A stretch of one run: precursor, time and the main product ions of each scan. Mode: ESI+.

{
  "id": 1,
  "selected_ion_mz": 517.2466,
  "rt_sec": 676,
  "masses": [479.305, 477.384, 475.138, 472.349, 423.326, 421.318, 420.316, 385.101, 342.055, 316.922, 312.109, 241.197, 234.121, 161.022],
  "heights": [32, 75, 35, 57, 35, 100, 48, 38, 32, 32, 36, 43, 36, 58]
}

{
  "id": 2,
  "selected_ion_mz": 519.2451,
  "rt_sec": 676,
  "masses": [511.365, 487.411, 452.341, 425.874, 385.177, 385.009, 361.318, 351.224, 319.188, 311.091, 246.040, 246.029, 218.189, 154.085],
  "heights": [40, 35, 31, 41, 33, 40, 28, 41, 31, 29, 51, 100, 32, 32]
}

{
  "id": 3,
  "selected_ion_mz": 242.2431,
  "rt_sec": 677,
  "masses": [232.167, 204.052, 200.205, 186.217, 183.173, 176.199],
  "heights": [45, 45, 100, 50, 55, 45]
}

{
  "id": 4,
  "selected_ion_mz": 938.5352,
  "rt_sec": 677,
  "masses": [938.543, 776.538, 775.538, 683.379, 683.344, 682.364, 681.524, 681.374, 681.350, 681.324, 660.368, 659.373, 536.436, 497.299],
  "heights": [37, 17, 34, 37, 29, 39, 17, 99, 100, 28, 59, 52, 19, 21]
}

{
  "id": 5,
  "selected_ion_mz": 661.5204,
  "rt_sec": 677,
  "masses": [661.511, 624.525, 620.363, 619.527, 545.490, 538.364, 512.539, 361.964, 355.372, 355.115, 320.280, 283.266, 283.251, 183.069],
  "heights": [100, 39, 24, 47, 34, 28, 25, 29, 30, 25, 23, 42, 25, 31]
}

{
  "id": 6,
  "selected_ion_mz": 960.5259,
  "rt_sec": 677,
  "masses": [685.372, 682.380, 682.329, 681.369, 681.348, 681.321, 669.487, 562.295, 519.299, 405.168, 393.266, 335.265, 311.293, 283.265],
  "heights": [29, 57, 39, 100, 84, 46, 22, 36, 35, 21, 20, 30, 45, 21]
}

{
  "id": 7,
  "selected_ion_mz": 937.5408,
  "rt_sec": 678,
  "masses": [770.709, 683.335, 682.349, 681.383, 681.346, 681.315, 660.361, 659.399, 659.366, 405.137, 312.292, 311.293, 295.128, 283.267],
  "heights": [24, 18, 36, 34, 100, 23, 19, 32, 26, 17, 17, 53, 32, 18]
}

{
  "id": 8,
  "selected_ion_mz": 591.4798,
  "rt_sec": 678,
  "masses": [591.477, 520.390, 505.379, 481.722, 457.329, 434.041, 325.818, 314.208, 309.320, 282.265, 281.286, 280.167, 243.246, 182.029],
  "heights": [100, 28, 28, 34, 25, 32, 25, 30, 23, 21, 23, 36, 25, 34]
}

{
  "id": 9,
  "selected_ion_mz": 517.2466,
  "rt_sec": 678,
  "masses": [484.695, 482.366, 475.767, 442.264, 425.346, 420.213, 396.274, 371.191, 353.128, 314.105, 258.072, 253.123, 245.969, 240.987],
  "heights": [55, 33, 47, 55, 39, 35, 31, 100, 31, 68, 41, 31, 37, 43]
}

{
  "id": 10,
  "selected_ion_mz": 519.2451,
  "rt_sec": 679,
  "masses": [476.389, 474.315, 446.221, 407.232, 379.253, 367.874, 311.135, 311.088, 283.280, 246.036, 235.137, 203.172, 181.081, 177.084],
  "heights": [82, 88, 68, 88, 91, 77, 91, 85, 100, 74, 65, 68, 71, 88]
}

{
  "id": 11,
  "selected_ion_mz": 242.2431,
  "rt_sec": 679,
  "masses": [215.100, 204.119, 203.114, 184.211, 174.014, 167.112],
  "heights": [100, 45, 35, 34, 32, 65]
}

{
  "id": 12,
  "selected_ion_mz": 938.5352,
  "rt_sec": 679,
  "masses": [833.214, 698.724, 682.358, 681.352, 661.377, 659.363, 497.302, 431.150, 325.119, 312.305, 311.295, 284.268, 267.236, 184.069],
  "heights": [37, 7, 17, 100, 16, 21, 13, 8, 8, 7, 10, 11, 8, 15]
}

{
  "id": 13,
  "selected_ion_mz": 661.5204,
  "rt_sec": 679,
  "masses": [661.514, 531.438, 489.370, 459.255, 445.361, 405.220, 329.231, 309.261, 305.169, 279.159, 267.129, 203.144, 164.116, 155.079],
  "heights": [100, 24, 22, 22, 20, 20, 24, 20, 29, 20, 29, 20, 25, 20]
}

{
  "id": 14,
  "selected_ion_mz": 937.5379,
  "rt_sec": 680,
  "masses": [775.551, 682.339, 681.352, 681.319, 660.365, 659.369, 659.335, 503.680, 497.317, 435.296, 321.983, 312.295, 311.295, 285.262],
  "heights": [18, 37, 96, 17, 18, 100, 16, 28, 22, 16, 33, 50, 32, 19]
}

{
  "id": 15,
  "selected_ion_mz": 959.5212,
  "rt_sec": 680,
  "masses": [959.526, 916.697, 719.783, 682.394, 682.345, 682.321, 681.355, 681.313, 646.654, 519.302, 405.130, 311.299, 310.278, 309.251],
  "heights": [16, 23, 15, 15, 40, 13, 100, 21, 15, 15, 18, 32, 13, 15]
}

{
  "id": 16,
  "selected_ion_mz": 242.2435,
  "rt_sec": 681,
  "masses": [226.175, 200.195, 175.012],
  "heights": [100, 86, 91]
}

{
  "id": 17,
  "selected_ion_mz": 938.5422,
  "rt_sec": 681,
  "masses": [938.547, 775.515, 683.316, 682.365, 681.371, 681.333, 681.306, 660.392, 659.388, 659.366, 659.342, 456.363, 284.263, 239.238],
  "heights": [24, 27, 26, 26, 70, 100, 29, 22, 28, 91, 28, 36, 26, 25]
}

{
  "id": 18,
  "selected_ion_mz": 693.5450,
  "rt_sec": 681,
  "masses": [693.554, 665.966, 656.621, 627.190, 451.769, 417.343, 381.263, 351.289, 327.248, 312.301, 311.312, 311.294, 309.283, 269.085],
  "heights": [18, 18, 13, 8, 10, 11, 7, 8, 7, 28, 14, 100, 27, 7]
}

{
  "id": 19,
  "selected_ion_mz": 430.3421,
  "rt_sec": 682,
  "masses": [430.338, 412.290, 412.263, 389.187, 386.238, 343.211, 312.305, 312.294, 311.295, 310.276, 193.144, 187.005, 183.959, 154.158],
  "heights": [8, 1, 2, 1, 2, 2, 13, 12, 100, 5, 3, 2, 1, 3]
}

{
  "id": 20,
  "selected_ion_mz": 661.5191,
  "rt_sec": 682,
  "masses": [627.465, 626.580, 604.367, 601.525, 532.465, 517.284, 515.411, 513.417, 477.231, 436.254, 431.688, 309.221, 282.274, 227.204],
  "heights": [52, 42, 100, 54, 63, 44, 56, 58, 50, 40, 48, 81, 46, 48]
}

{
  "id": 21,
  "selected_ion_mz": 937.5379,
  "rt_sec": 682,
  "masses": [775.503, 682.361, 681.399, 681.357, 681.317, 659.384, 659.354, 551.222, 519.298, 312.306, 312.289, 301.092, 283.266, 162.138],
  "heights": [16, 49, 30, 100, 31, 50, 28, 16, 34, 19, 21, 30, 17, 13]
}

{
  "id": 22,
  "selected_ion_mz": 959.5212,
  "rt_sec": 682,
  "masses": [878.062, 683.385, 683.350, 682.364, 681.373, 681.344, 520.294, 519.323, 347.110, 347.095, 328.230, 312.309, 311.298, 310.282],
  "heights": [17, 15, 13, 15, 41, 100, 11, 21, 16, 11, 10, 10, 20, 9]
}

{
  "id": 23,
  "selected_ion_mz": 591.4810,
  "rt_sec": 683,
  "masses": [548.278, 546.479, 537.570, 524.320, 517.346, 516.409, 504.901, 465.796, 450.426, 435.787, 310.332, 261.213, 259.153, 205.972],
  "heights": [52, 46, 100, 46, 42, 77, 42, 44, 40, 46, 60, 46, 48, 65]
}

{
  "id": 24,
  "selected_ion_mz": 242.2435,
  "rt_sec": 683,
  "masses": [229.240, 226.185, 224.179, 200.241, 200.196, 199.962, 195.997, 175.951],
  "heights": [69, 46, 56, 51, 100, 62, 51, 46]
}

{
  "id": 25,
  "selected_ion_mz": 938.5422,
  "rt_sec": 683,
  "masses": [775.534, 730.419, 681.351, 659.386, 636.877, 583.516, 519.295, 517.450, 485.439, 405.140, 313.309, 311.304, 286.267, 239.070],
  "heights": [24, 18, 100, 35, 20, 24, 53, 16, 18, 45, 25, 23, 22, 21]
}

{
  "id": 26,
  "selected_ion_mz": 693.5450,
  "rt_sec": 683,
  "masses": [660.569, 657.611, 596.228, 457.253, 439.338, 385.146, 337.202, 312.302, 311.312, 311.292, 311.219, 310.285, 309.287, 309.266],
  "heights": [7, 19, 7, 13, 7, 18, 7, 6, 18, 100, 7, 7, 12, 12]
}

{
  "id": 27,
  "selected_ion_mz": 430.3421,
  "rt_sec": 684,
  "masses": [416.287, 397.292, 393.292, 392.314, 387.253, 361.200, 346.177, 317.129, 312.304, 312.289, 311.294, 309.266, 278.256, 261.184],
  "heights": [2, 2, 4, 2, 2, 3, 2, 2, 15, 10, 100, 3, 5, 2]
}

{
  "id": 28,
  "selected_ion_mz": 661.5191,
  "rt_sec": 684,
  "masses": [630.205, 623.533, 588.526, 576.292, 563.402, 545.521, 517.321, 514.334, 437.287, 433.303, 353.206, 319.225, 283.285, 276.202],
  "heights": [46, 35, 43, 34, 64, 38, 50, 47, 45, 100, 32, 41, 51, 32]
}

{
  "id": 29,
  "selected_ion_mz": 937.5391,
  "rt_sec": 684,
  "masses": [791.597, 775.558, 682.378, 682.349, 682.319, 681.355, 660.354, 659.378, 643.547, 519.287, 519.276, 495.435, 311.304, 311.290],
  "heights": [13, 13, 23, 16, 14, 100, 12, 16, 14, 30, 11, 12, 14, 15]
}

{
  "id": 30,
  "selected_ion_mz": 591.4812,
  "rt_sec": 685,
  "masses": [591.486, 588.954, 574.575, 558.482, 531.353, 527.407, 519.352, 391.321, 355.376, 343.142, 331.241, 309.349, 214.186, 209.190],
  "heights": [100, 28, 22, 76, 27, 24, 24, 22, 25, 24, 21, 24, 25, 24]
}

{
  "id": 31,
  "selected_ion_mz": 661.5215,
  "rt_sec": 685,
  "masses": [661.514, 606.603, 560.705, 544.398, 519.267, 517.290, 511.092, 509.479, 503.417, 433.301, 368.398, 280.005, 247.246, 179.066],
  "heights": [91, 58, 58, 60, 70, 93, 100, 74, 91, 58, 72, 58, 58, 56]
}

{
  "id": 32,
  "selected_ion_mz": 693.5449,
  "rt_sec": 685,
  "masses": [675.550, 656.617, 656.569, 646.492, 441.333, 425.299, 338.313, 311.297, 311.219, 309.279, 275.199, 265.290, 255.236, 158.956],
  "heights": [13, 13, 22, 13, 14, 13, 12, 76, 12, 100, 20, 16, 13, 12]
}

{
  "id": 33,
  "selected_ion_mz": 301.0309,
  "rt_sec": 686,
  "masses": [285.124, 273.109, 262.059, 261.154, 261.105, 259.088, 218.118, 193.930, 186.130],
  "heights": [28, 42, 31, 100, 62, 37, 28, 32, 34]
}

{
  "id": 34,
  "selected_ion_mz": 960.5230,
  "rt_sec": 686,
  "masses": [874.714, 844.829, 800.557, 715.434, 705.561, 683.392, 682.349, 681.371, 681.332, 519.307, 452.726, 347.102, 311.297, 225.116],
  "heights": [13, 16, 10, 18, 12, 22, 71, 100, 44, 17, 11, 11, 13, 10]
}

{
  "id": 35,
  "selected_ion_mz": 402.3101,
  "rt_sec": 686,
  "masses": [365.134, 362.197, 361.164, 325.886, 312.302, 285.276, 285.108, 284.270, 284.255, 283.266, 277.896, 274.101, 238.202, 195.056],
  "heights": [4, 3, 3, 3, 2, 2, 3, 14, 6, 100, 5, 2, 2, 4]
}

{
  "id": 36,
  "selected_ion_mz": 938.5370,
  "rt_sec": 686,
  "masses": [776.534, 775.548, 775.508, 683.368, 682.362, 682.334, 681.371, 659.359, 529.424, 497.321, 395.151, 391.215, 313.300, 173.079],
  "heights": [14, 17, 18, 14, 50, 12, 100, 46, 11, 31, 11, 15, 11, 13]
}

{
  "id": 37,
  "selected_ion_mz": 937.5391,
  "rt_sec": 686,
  "masses": [775.507, 683.356, 682.355, 681.373, 681.345, 659.372, 659.337, 555.382, 520.302, 519.308, 497.308, 439.176, 312.292, 285.274],
  "heights": [100, 66, 77, 54, 74, 46, 49, 29, 38, 27, 46, 36, 42, 31]
}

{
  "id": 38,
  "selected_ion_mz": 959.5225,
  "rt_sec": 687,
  "masses": [957.739, 797.528, 683.388, 682.337, 681.396, 681.356, 681.332, 519.310, 519.269, 499.312, 492.390, 405.139, 312.296, 311.297],
  "heights": [13, 34, 18, 24, 16, 100, 40, 30, 16, 14, 17, 23, 16, 18]
}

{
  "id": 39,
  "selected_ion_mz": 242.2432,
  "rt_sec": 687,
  "masses": [226.169, 217.972, 213.122, 205.028, 200.203, 187.229, 184.122, 174.014, 161.013, 160.954],
  "heights": [32, 33, 32, 40, 29, 100, 24, 26, 31, 27]
}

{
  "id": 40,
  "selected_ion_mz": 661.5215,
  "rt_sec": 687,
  "masses": [620.453, 556.109, 549.506, 531.450, 518.278, 517.296, 495.476, 489.358, 389.113, 373.047, 357.224, 309.270, 259.139, 239.239],
  "heights": [77, 85, 87, 69, 87, 100, 62, 85, 82, 62, 59, 92, 59, 62]
}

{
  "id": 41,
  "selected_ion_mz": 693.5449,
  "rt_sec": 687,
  "masses": [693.545, 659.538, 656.588, 563.553, 541.421, 524.467, 464.322, 457.347, 418.269, 312.293, 311.296, 310.276, 309.283, 173.040],
  "heights": [46, 11, 11, 10, 9, 14, 10, 9, 8, 11, 100, 13, 31, 9]
}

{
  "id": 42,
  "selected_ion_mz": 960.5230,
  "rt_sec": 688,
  "masses": [685.387, 683.367, 682.361, 682.335, 681.390, 681.344, 643.617, 641.895, 519.313, 519.289, 463.369, 379.300, 311.293, 282.282],
  "heights": [7, 14, 44, 15, 18, 100, 8, 10, 9, 31, 10, 8, 17, 8]
}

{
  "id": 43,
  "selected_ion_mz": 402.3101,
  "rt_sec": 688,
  "masses": [402.310, 364.277, 354.416, 341.214, 331.166, 297.232, 285.271, 284.270, 284.249, 283.262, 282.075, 269.978, 265.069, 243.086],
  "heights": [2, 2, 2, 2, 2, 2, 2, 25, 2, 100, 2, 2, 2, 2]
}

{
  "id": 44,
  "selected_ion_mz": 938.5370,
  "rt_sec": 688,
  "masses": [895.757, 776.523, 775.542, 749.563, 683.336, 681.368, 681.337, 661.193, 659.407, 659.387, 559.933, 551.267, 514.366, 497.322],
  "heights": [31, 40, 55, 35, 36, 100, 46, 49, 41, 42, 49, 33, 38, 35]
}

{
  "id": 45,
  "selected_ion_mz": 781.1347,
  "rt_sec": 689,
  "masses": [625.351, 601.317, 552.418, 451.417, 449.430, 447.528, 398.277, 373.100, 357.064, 306.953, 292.956, 283.040, 281.068, 272.961],
  "heights": [83, 56, 48, 65, 54, 52, 62, 46, 71, 54, 52, 83, 100, 46]
}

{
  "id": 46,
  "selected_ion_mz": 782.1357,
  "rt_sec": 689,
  "masses": [766.332, 753.473, 745.617, 745.491, 713.555, 613.381, 543.440, 521.465, 473.080, 441.406, 377.283, 297.243, 268.165, 266.053],
  "heights": [66, 55, 100, 55, 73, 57, 64, 66, 59, 77, 64, 59, 61, 82]
}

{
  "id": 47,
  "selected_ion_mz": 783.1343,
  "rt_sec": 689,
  "masses": [715.627, 612.538, 601.410, 586.443, 536.387, 531.410, 529.453, 528.385, 526.434, 415.290, 315.186, 255.149, 247.858, 198.799],
  "heights": [46, 52, 46, 52, 70, 48, 62, 58, 88, 48, 58, 48, 100, 54]
}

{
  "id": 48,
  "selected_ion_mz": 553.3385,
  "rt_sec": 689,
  "masses": [501.539, 500.300, 349.244, 346.190, 321.124, 315.178, 314.187, 314.174, 313.180, 313.160, 311.301, 263.198, 226.800, 179.062],
  "heights": [5, 5, 5, 5, 5, 8, 11, 6, 100, 8, 4, 14, 8, 5]
}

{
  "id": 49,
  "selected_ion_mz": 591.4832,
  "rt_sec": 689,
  "masses": [591.490, 503.379, 461.305, 441.796, 423.335, 423.152, 400.435, 375.994, 326.169, 281.293, 269.265, 235.127, 173.081, 171.087],
  "heights": [74, 100, 45, 38, 76, 40, 36, 40, 40, 36, 41, 38, 52, 38]
}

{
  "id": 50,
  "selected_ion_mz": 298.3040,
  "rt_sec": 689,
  "masses": [287.207, 282.985, 282.284, 281.697, 271.181, 263.219, 246.781, 241.167, 228.813, 161.933, 152.104],
  "heights": [45, 75, 48, 57, 100, 60, 48, 60, 60, 52, 52]
}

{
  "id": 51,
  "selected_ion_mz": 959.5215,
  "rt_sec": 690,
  "masses": [798.503, 684.365, 683.337, 682.365, 682.333, 681.349, 640.811, 629.436, 619.458, 519.298, 365.117, 352.322, 311.296, 270.250],
  "heights": [10, 10, 18, 45, 30, 100, 13, 17, 10, 17, 11, 11, 38, 19]
}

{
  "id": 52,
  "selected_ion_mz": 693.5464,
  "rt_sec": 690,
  "masses": [661.036, 659.548, 656.571, 563.368, 546.465, 533.394, 418.235, 380.390, 311.818, 311.302, 311.286, 309.281, 280.275, 152.030],
  "heights": [9, 9, 15, 11, 17, 13, 9, 10, 12, 100, 27, 35, 18, 9]
}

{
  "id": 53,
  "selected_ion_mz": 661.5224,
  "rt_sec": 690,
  "masses": [658.801, 644.636, 621.374, 608.742, 516.157, 439.201, 427.203, 423.321, 334.234, 321.248, 299.224, 221.138, 193.190, 163.072],
  "heights": [34, 69, 31, 35, 37, 41, 34, 54, 56, 100, 35, 34, 55, 42]
}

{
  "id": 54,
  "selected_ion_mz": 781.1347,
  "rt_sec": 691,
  "masses": [743.186, 628.037, 578.712, 541.112, 489.342, 443.506, 439.872, 426.249, 420.262, 369.260, 359.082, 356.081, 317.200, 268.999],
  "heights": [52, 100, 54, 92, 52, 85, 52, 94, 58, 50, 60, 75, 73, 58]
}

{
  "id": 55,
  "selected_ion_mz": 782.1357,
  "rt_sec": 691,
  "masses": [769.933, 610.005, 573.426, 565.532, 531.404, 526.105, 482.211, 456.685, 400.074, 358.390, 357.079, 345.022, 255.240, 226.867],
  "heights": [44, 33, 44, 33, 33, 43, 43, 37, 38, 33, 84, 84, 57, 100]
}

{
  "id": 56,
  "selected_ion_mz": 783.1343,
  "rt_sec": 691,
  "masses": [745.435, 627.557, 586.435, 524.744, 495.321, 460.498, 421.454, 383.738, 377.261, 358.796, 303.147, 273.245, 266.274, 193.125],
  "heights": [100, 41, 66, 44, 41, 46, 44, 47, 41, 37, 44, 61, 37, 49]
}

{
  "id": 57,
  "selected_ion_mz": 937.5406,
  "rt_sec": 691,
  "masses": [801.611, 777.564, 775.526, 681.366, 681.336, 659.369, 406.920, 312.289, 311.294, 284.267, 283.271, 253.082, 239.086, 171.073],
  "heights": [29, 14, 20, 52, 100, 38, 13, 23, 24, 23, 30, 20, 15, 13]
}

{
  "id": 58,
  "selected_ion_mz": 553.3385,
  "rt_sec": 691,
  "masses": [515.315, 508.407, 500.269, 351.268, 349.018, 346.094, 314.189, 313.182, 312.860, 307.243, 297.076, 223.094, 208.125, 207.105],
  "heights": [4, 4, 4, 8, 8, 4, 10, 100, 10, 10, 7, 4, 4, 4]
}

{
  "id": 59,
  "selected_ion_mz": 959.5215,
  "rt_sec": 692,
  "masses": [716.613, 682.352, 681.362, 681.337, 605.546, 583.744, 548.505, 520.280, 519.286, 516.279, 347.087, 311.300, 309.277, 308.172],
  "heights": [22, 50, 52, 100, 21, 23, 21, 28, 27, 22, 25, 56, 28, 32]
}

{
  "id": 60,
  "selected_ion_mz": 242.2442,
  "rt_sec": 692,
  "masses": [214.851, 206.118, 160.950, 158.962],
  "heights": [100, 69, 69, 73]
}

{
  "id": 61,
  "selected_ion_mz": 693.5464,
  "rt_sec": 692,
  "masses": [691.763, 657.606, 652.430, 633.457, 508.371, 368.287, 337.150, 313.314, 311.302, 311.285, 310.280, 279.232, 263.138, 248.211],
  "heights": [23, 35, 21, 19, 25, 23, 21, 23, 100, 85, 29, 20, 20, 48]
}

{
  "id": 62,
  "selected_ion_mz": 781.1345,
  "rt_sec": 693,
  "masses": [762.639, 693.924, 599.089, 554.396, 528.990, 476.332, 457.322, 436.120, 367.274, 269.007, 268.013],
  "heights": [49, 51, 59, 93, 81, 59, 76, 66, 44, 46, 100]
}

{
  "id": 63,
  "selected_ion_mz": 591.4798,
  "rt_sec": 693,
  "masses": [591.475, 505.441, 503.376, 469.984, 463.347, 430.299, 422.317, 336.012, 307.724, 285.236, 283.298, 282.295, 219.202, 207.102],
  "heights": [99, 54, 54, 98, 66, 100, 68, 68, 54, 68, 66, 61, 68, 76]
}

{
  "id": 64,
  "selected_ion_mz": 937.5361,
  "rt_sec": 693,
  "masses": [775.534, 727.785, 684.345, 683.378, 682.352, 681.375, 681.349, 681.326, 660.338, 659.355, 616.287, 451.863, 451.347, 282.291],
  "heights": [20, 19, 30, 32, 19, 21, 100, 29, 21, 38, 21, 29, 30, 22]
}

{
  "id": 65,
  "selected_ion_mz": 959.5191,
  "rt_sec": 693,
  "masses": [942.233, 773.856, 770.554, 682.365, 681.363, 681.335, 625.455, 622.353, 593.911, 591.369, 519.297, 357.315, 311.284, 276.245],
  "heights": [20, 27, 19, 20, 100, 34, 39, 20, 20, 20, 90, 20, 44, 32]
}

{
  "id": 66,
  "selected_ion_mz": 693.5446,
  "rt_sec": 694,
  "masses": [693.544, 686.661, 659.416, 625.507, 592.621, 577.439, 546.382, 543.392, 449.289, 332.339, 312.293, 311.300, 311.288, 309.284],
  "heights": [100, 22, 30, 15, 48, 25, 15, 19, 20, 15, 28, 84, 68, 18]
}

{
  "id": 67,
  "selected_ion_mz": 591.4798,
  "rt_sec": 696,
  "masses": [591.488, 554.464, 551.340, 551.329, 549.466, 536.518, 463.317, 433.318, 415.286, 308.235, 283.268, 264.179, 257.246, 237.105],
  "heights": [58, 39, 35, 100, 32, 74, 35, 52, 35, 42, 32, 82, 33, 33]
}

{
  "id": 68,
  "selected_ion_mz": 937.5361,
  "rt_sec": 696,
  "masses": [919.551, 683.378, 682.335, 681.367, 681.328, 660.347, 659.378, 659.355, 519.297, 511.439, 312.290, 311.294, 284.264, 283.260],
  "heights": [25, 27, 23, 100, 22, 20, 23, 23, 35, 32, 20, 63, 25, 34]
}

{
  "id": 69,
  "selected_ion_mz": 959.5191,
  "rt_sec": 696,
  "masses": [921.752, 824.751, 683.376, 682.356, 681.348, 649.508, 562.447, 528.699, 375.178, 311.292, 310.281, 309.285, 275.093, 181.058],
  "heights": [11, 8, 10, 17, 100, 9, 12, 9, 12, 9, 16, 10, 8, 7]
}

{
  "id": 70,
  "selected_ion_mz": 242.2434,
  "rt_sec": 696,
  "masses": [235.988, 226.220, 223.196, 208.970, 203.060, 202.062, 201.977, 174.013, 165.158, 162.996, 161.139],
  "heights": [44, 37, 37, 62, 37, 100, 37, 75, 37, 37, 42]
}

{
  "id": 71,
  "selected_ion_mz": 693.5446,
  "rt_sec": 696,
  "masses": [678.682, 677.672, 637.327, 580.324, 561.450, 421.912, 405.259, 374.904, 312.298, 311.305, 311.293, 309.287, 309.275, 293.189],
  "heights": [46, 48, 100, 51, 29, 34, 29, 33, 25, 86, 92, 83, 41, 26]
}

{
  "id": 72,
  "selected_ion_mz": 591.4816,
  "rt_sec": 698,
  "masses": [558.482, 553.379, 523.823, 477.223, 453.370, 447.360, 401.711, 337.144, 322.239, 256.235, 255.230, 235.197, 227.193, 159.114],
  "heights": [42, 100, 54, 60, 48, 44, 44, 40, 42, 50, 88, 40, 52, 52]
}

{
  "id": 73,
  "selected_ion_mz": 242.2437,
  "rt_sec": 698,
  "masses": [230.121, 226.179, 205.088, 200.214, 187.099, 175.951, 174.937, 174.931, 162.942],
  "heights": [90, 90, 90, 100, 90, 90, 90, 100, 90]
}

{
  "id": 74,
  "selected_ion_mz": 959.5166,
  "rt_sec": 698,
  "masses": [959.517, 816.112, 797.522, 683.365, 682.358, 682.338, 681.373, 681.342, 680.383, 618.530, 569.009, 434.438, 311.291, 251.129],
  "heights": [43, 27, 35, 56, 84, 70, 49, 100, 23, 19, 22, 20, 61, 21]
}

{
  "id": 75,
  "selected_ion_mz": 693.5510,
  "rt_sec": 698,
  "masses": [693.548, 691.913, 657.599, 555.357, 547.164, 356.300, 334.793, 312.300, 311.744, 311.312, 311.291, 310.299, 309.273, 306.889],
  "heights": [84, 16, 22, 19, 14, 38, 14, 32, 17, 13, 100, 14, 44, 18]
}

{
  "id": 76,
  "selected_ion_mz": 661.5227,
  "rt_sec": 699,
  "masses": [651.679, 557.693, 551.334, 525.382, 495.278, 463.386, 448.297, 435.286, 433.267, 365.960, 269.155, 251.091, 239.246, 235.139],
  "heights": [36, 56, 100, 36, 38, 48, 38, 55, 38, 45, 94, 47, 36, 35]
}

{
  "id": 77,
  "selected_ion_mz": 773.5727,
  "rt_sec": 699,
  "masses": [604.457, 562.413, 531.439, 518.411, 517.859, 517.381, 510.666, 503.355, 495.272, 468.375, 276.994, 238.124, 209.141, 201.082],
  "heights": [32, 30, 31, 31, 42, 100, 35, 30, 37, 40, 37, 30, 39, 44]
}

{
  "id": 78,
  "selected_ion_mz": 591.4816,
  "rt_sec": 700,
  "masses": [545.390, 535.887, 476.343, 453.345, 419.209, 405.219, 391.229, 383.277, 382.369, 375.243, 372.108, 322.320, 256.240, 255.226],
  "heights": [65, 60, 58, 56, 47, 58, 56, 84, 47, 51, 81, 51, 53, 100]
}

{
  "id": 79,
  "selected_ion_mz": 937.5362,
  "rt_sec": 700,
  "masses": [838.832, 776.527, 682.350, 681.425, 681.370, 681.340, 659.374, 657.437, 519.302, 493.295, 383.301, 283.260, 265.137, 255.223],
  "heights": [23, 26, 30, 23, 56, 42, 100, 23, 26, 23, 24, 44, 24, 28]
}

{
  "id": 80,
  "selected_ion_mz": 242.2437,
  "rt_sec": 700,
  "masses": [230.945, 227.177, 226.217, 220.901, 212.206, 204.995, 202.209, 200.209, 193.207, 186.227, 186.221, 174.934, 158.962],
  "heights": [49, 64, 86, 73, 71, 66, 46, 98, 46, 100, 51, 59, 49]
}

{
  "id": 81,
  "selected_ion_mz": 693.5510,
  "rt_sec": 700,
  "masses": [658.408, 538.240, 505.352, 456.326, 398.300, 314.209, 312.293, 311.306, 311.291, 311.278, 309.276, 293.213, 283.266, 281.224],
  "heights": [14, 15, 14, 18, 16, 56, 35, 77, 100, 34, 51, 27, 13, 13]
}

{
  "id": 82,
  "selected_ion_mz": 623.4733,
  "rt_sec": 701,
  "masses": [611.603, 578.384, 565.547, 547.417, 489.886, 480.081, 472.357, 449.281, 321.122, 287.140, 265.891, 251.090, 242.921, 231.178],
  "heights": [75, 53, 60, 70, 53, 53, 92, 55, 53, 100, 55, 70, 50, 85]
}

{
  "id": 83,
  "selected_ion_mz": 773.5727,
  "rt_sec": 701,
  "masses": [735.591, 689.872, 654.592, 633.510, 522.317, 521.311, 521.281, 518.369, 495.314, 495.299, 495.278, 435.328, 252.090, 194.834],
  "heights": [14, 13, 15, 18, 14, 100, 19, 14, 17, 60, 19, 25, 12, 18]
}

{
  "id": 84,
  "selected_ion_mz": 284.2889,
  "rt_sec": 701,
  "masses": [240.160, 226.078, 225.108, 205.080, 203.004, 150.969],
  "heights": [38, 100, 34, 39, 45, 36]
}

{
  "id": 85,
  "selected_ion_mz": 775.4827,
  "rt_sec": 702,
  "masses": [640.414, 590.415, 534.363, 522.342, 522.307, 521.359, 521.324, 521.304, 495.310, 495.289, 490.386, 489.368, 338.255, 197.108],
  "heights": [11, 18, 16, 18, 26, 13, 100, 92, 29, 33, 14, 11, 9, 13]
}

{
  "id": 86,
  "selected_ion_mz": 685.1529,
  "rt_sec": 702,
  "masses": [431.094, 429.090, 400.984, 357.074, 356.069, 355.068, 343.016, 342.022, 341.020, 281.051, 266.997, 222.089, 221.084, 207.033],
  "heights": [8, 17, 4, 6, 4, 15, 24, 20, 100, 15, 10, 11, 27, 18]
}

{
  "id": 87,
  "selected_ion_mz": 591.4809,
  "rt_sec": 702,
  "masses": [591.480, 545.061, 529.552, 463.304, 433.302, 411.339, 350.181, 327.340, 319.257, 311.273, 281.283, 255.240, 255.231, 191.078],
  "heights": [85, 38, 43, 43, 49, 36, 36, 72, 61, 36, 43, 45, 100, 45]
}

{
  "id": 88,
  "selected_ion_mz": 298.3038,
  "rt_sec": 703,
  "masses": [290.819, 290.702, 281.045, 263.136, 258.988, 258.284, 177.107, 162.017],
  "heights": [86, 100, 66, 62, 76, 66, 66, 90]
}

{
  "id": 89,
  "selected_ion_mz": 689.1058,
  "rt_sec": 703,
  "masses": [637.562, 545.453, 433.078, 405.234, 405.200, 375.058, 345.005, 343.030, 343.017, 339.326, 297.272, 283.281, 225.068, 209.029],
  "heights": [46, 78, 44, 56, 43, 48, 70, 44, 62, 63, 44, 57, 48, 100]
}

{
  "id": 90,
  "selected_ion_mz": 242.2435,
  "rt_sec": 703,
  "masses": [239.264, 205.042, 202.967, 200.200, 186.220, 175.956, 166.857, 154.122],
  "heights": [34, 43, 45, 34, 34, 100, 34, 83]
}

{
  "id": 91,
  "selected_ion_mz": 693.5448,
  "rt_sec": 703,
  "masses": [656.608, 649.458, 592.618, 562.422, 433.362, 380.112, 332.196, 320.293, 311.294, 309.271, 292.111, 203.144, 179.145, 153.059],
  "heights": [17, 11, 17, 11, 12, 20, 10, 17, 100, 22, 12, 10, 17, 40]
}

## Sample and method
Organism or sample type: Zostera marina
Extract: surface-free whole leaf, methanol ASE
Material: leaf
Method: UPLC-QTOF DDA MS/MS, 1 uL injection
Title: Zostera 171106 CDWpeak 150-1200mz
